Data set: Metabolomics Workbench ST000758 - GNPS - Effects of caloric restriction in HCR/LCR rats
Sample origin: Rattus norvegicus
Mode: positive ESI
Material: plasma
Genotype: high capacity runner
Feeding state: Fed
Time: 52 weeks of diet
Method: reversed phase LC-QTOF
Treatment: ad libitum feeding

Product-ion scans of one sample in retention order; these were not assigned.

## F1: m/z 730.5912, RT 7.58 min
        mz     I(rel)
=====================
   147.117          3
   175.153          3
   243.208          3
   257.231          3
   259.242          4
   287.274          3
   345.224          3
   367.333          3
   368.189          3
   369.351        100
   370.351          4
   551.509          4
   713.561          4
   730.592         82

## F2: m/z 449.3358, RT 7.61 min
        mz     I(rel)
=====================
    59.063         69
   162.942          5
   262.253         17
   410.298         32
   410.805          8
   419.311         70
   419.812          6
   449.338        100

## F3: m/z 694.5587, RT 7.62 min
        mz     I(rel)
=====================
   369.347          8
   383.327          4
   397.293         15
   421.294         21
   495.267          4
   549.487          4
   551.320          3
   575.502         46
   579.529         19
   607.395          2
   659.532          2
   663.451          2
   677.547          4
   694.555        100

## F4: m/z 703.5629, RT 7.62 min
        mz     I(rel)
=====================
   147.115          2
   184.074          4
   259.250          2
   317.211         10
   335.218          8
   369.351         80
   370.351         10
   371.354          3
   383.328          8
   384.332         10
   385.336          7
   685.556         11
   686.543          4
   703.560        100

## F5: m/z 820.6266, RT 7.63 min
        mz     I(rel)
=====================
   463.339         32
   505.392         16
   523.394         23
   547.393         58
   575.500         53
   577.516        100
   599.496         20
   601.522         20
   641.618         13
   762.605         42
   785.616         37
   802.646         15
   803.644         17
   803.697         17

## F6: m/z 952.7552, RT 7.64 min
        mz     I(rel)
=====================
   573.482          5
   575.500          4
   577.514          2
   597.488          2
   599.498          4
   643.470          5
   881.684          3
   899.703        100
   917.713         16
   935.713          2

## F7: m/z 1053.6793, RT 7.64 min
        mz     I(rel)
=====================
   211.132          3
   219.174         31
   369.349          3
   498.257          6
   506.235          3
   562.283          4
   724.387          5
   752.457          3
   899.741          3
   976.699          3
  1036.655          7
  1036.733          6
  1036.770          3
  1053.690        100

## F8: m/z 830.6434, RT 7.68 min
        mz     I(rel)
=====================
   184.074          4
   531.375          3
   533.385         10
   557.382         19
   575.504         11
   601.518          4
   649.632          3
   650.624          4
   663.446          3
   668.644          8
   777.596          3
   795.604          4
   813.615          6
   830.640        100

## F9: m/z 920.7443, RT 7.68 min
        mz     I(rel)
=====================
   258.277          3
   575.495          8
   589.478          6
   591.502          5
   605.476          7
   611.450          3
   629.474         15
   771.620          3
   851.705          3
   867.700         30
   885.705         20
   902.686          3
   903.713          3
   920.742        100

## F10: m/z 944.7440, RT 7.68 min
        mz     I(rel)
=====================
   599.502          4
   601.515          3
   617.507          3
   627.462          4
   629.473          6
   631.492          5
   645.470          5
   653.474          3
   781.635          3
   873.688          5
   891.700         21
   909.714         27
   927.714          8
   944.742        100

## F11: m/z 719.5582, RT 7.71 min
        mz     I(rel)
=====================
   161.133          3
   315.194          5
   333.203          6
   351.216          9
   369.349         71
   370.353         18
   371.358          3
   384.335          3
   683.529          3
   684.547         10
   701.543          4
   701.570          2
   702.548          7
   719.555        100

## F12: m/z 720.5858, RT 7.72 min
        mz     I(rel)
=====================
   161.132          2
   299.199          4
   317.211          2
   367.333          3
   369.350        100
   370.352          5
   537.425          2
   575.490          9
   579.531          8
   667.540         17
   685.552          8
   720.580         55

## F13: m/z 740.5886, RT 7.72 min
        mz     I(rel)
=====================
   161.131          2
   301.215          3
   319.225          6
   337.237          5
   369.350        100
   370.354         19
   371.358         11
   565.456          3
   577.515          4
   669.559          3
   687.567          6
   705.576         12

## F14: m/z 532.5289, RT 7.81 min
        mz     I(rel)
=====================
    55.021          2
    89.006          2
    89.061          5
   115.021          3
   133.086          3
   143.016         27
   151.096         37
   161.026          3
   329.213         36
   333.298          5
   347.225          3
   515.409        100
   532.526         80

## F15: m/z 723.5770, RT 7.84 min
        mz     I(rel)
=====================
   161.132          3
   301.216          7
   302.218          5
   319.225          4
   320.228          3
   367.336         18
   368.339         23
   369.350         77
   370.354        100
   371.358          3
   538.431          3
   576.506          3
   670.560         28
   688.570         21

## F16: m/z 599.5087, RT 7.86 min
        mz     I(rel)
=====================
    59.062         10
   135.117          5
   300.267         18
   313.278          8
   328.307          8
   369.353          6
   370.358          8
   564.505        100
   564.523         34
   581.563         10
   582.520         18
   599.512        100

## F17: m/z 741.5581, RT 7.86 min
        mz     I(rel)
=====================
   161.134          4
   319.225          6
   320.224          4
   335.222          3
   337.232          9
   369.352         70
   370.353        100
   371.356         26
   372.362         12
   373.199         18
   670.557          8
   688.566          5
   706.578         18
   724.569          4

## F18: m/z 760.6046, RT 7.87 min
        mz     I(rel)
=====================
   184.073         36
   313.273          5
   337.274          5
   369.350          9
   461.324          5
   463.340         45
   487.339        100
   489.355          4
   560.407          6
   575.502         41
   601.514         25
   616.443          8
   725.561         10
   743.577         77

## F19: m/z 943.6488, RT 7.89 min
        mz     I(rel)
=====================
   219.174         61
   362.172          8
   550.490          7
   564.338         14
   575.498         14
   576.503         30
   628.471          7
   652.465          9
   782.509          7
   799.511         26
   890.694         28
   908.698         41
   926.704         22
   943.657        100

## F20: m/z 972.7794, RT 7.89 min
        mz     I(rel)
=====================
   369.351          2
   575.495          5
   577.513          6
   627.458          2
   655.494          2
   657.501          3
   681.500          2
   837.662          3
   901.721          6
   919.727         22
   937.662          4
   937.737         15
   955.713          4
   972.770        100

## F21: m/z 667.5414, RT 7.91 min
        mz     I(rel)
=====================
   161.133          5
   175.147          2
   215.181          3
   243.212          3
   287.272          4
   299.204         11
   312.296          3
   367.329          3
   369.349         52
   389.234          2
   391.257          4
   530.456          5
   649.631          4
   667.539        100

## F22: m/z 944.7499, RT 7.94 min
        mz     I(rel)
=====================
   575.502          9
   577.511          4
   601.509          2
   617.507          3
   627.452          2
   629.479          3
   635.470          2
   645.473          3
   653.475          4
   873.688          3
   891.704         11
   909.714         19
   927.725         10
   944.747        100

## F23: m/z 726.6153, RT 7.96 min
        mz     I(rel)
=====================
   313.275         13
   339.285         10
   369.351         27
   370.354         43
   371.358         52
   372.361         34
   373.365         20
   453.321         14
   453.352         11
   551.499         19
   577.513         18
   673.567         17
   691.588         16
   726.611        100

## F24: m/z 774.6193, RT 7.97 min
        mz     I(rel)
=====================
   184.073          6
   313.264          2
   337.273          3
   369.353          6
   475.339          3
   477.358         18
   501.353         48
   503.375          3
   549.481          2
   575.500         11
   601.509          1
   739.592          2
   757.590         34
   774.621        100

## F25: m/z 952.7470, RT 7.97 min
        mz     I(rel)
=====================
   277.217          5
   573.482          5
   575.498          8
   589.477          6
   599.501          5
   615.490          6
   623.499          5
   635.464          3
   637.469          5
   661.473          9
   899.705         28
   917.710         64
   935.733          3
   952.738        100

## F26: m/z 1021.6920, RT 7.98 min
        mz     I(rel)
=====================
   219.173          4
   365.240          2
   494.263          8
   522.324          3
   550.324         52
   768.465          3
   768.499         12
   968.723          3
   986.656         21
   986.718          3
  1003.792          2
  1004.664        100

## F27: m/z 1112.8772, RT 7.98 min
        mz     I(rel)
=====================
   301.216          4
   319.223          3
   369.349        100
   525.426          2
   535.450          4
   537.424          5
   587.475          2
   587.492          2
   669.553         29
   687.564         26
   722.603         97
  1112.864         26

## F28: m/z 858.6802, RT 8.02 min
        mz     I(rel)
=====================
   543.404          2
   559.396         16
   561.415         16
   575.500          6
   577.512          3
   585.408          4
   601.513         10
   603.538          3
   745.595          2
   823.644          8
   840.574          2
   841.650          5
   855.885          2
   858.674        100

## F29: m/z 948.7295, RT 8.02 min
        mz     I(rel)
=====================
   369.349         11
   391.284          9
   558.486          7
   573.482          2
   601.519          3
   603.540          2
   629.473          3
   631.480          2
   633.506          2
   771.607          2
   895.733         15
   913.725         17
   931.712          4
   948.739        100

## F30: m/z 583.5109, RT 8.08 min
        mz     I(rel)
=====================
   205.196          3
   287.275         14
   369.347        100
   370.350         10
   398.379          5
   566.513         11
   566.567         11
   583.510         17
